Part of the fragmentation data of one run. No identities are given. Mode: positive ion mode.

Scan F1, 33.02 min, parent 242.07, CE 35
strong (>30%): 200.95 204.13 206.12 221.39 224.24
medium (5-30%): 157.18 172.12 213.65 226.62 235.16

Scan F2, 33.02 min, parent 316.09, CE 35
strong (>30%): 261.06 270.30 273.19 274.17 274.96 287.77 290.78 297.34 298.16 300.83

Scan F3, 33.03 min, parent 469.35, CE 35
strong (>30%): 425.02 452.98 454.02
medium (5-30%): 422.98 424.36 425.89 427.97 451.52 460.82 469.02

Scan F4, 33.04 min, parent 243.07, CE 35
strong (>30%): 207.13 221.33 222.54 225.11 226.69 235.14 235.81
medium (5-30%): 215.01 230.76 234.03

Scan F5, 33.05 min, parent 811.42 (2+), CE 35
strong (>30%): 680.13 736.64
medium (5-30%): 681.06 723.20 737.53 787.89 788.57 793.23 1164.58 1165.60

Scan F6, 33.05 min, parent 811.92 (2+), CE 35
strong (>30%): 680.26 736.80 737.52
medium (5-30%): 666.26 681.04 722.85 788.36 789.14 794.04 1165.53

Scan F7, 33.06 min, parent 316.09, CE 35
strong (>30%): 261.04 272.01 273.11 274.89 288.12 297.26 298.20 300.26 308.27
medium (5-30%): 279.30

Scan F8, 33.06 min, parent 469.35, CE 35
strong (>30%): 424.91 425.93 453.06 453.94
medium (5-30%): 247.17 377.15 433.54 451.04 452.46 454.97

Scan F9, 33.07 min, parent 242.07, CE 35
strong (>30%): 178.06 200.31 201.03 204.03 220.98 221.66 223.64 224.26
medium (5-30%): 168.21 219.02

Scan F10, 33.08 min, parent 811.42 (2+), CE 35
strong (>30%): 680.12 736.37 737.06
medium (5-30%): 666.13 680.87 722.63 788.13 1065.49 1164.61 1165.59

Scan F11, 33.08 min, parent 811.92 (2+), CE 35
strong (>30%): 680.25 736.80 737.62
medium (5-30%): 666.53 680.91 722.87 788.55 802.17 1164.54 1165.53

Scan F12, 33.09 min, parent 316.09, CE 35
strong (>30%): 261.17 273.08 297.19
medium (5-30%): 274.49 275.34 284.32 288.41 298.52 300.01 306.81

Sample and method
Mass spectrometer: LTQ-FT (Thermo Fisher Scientific)
Run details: blank or medium control
Data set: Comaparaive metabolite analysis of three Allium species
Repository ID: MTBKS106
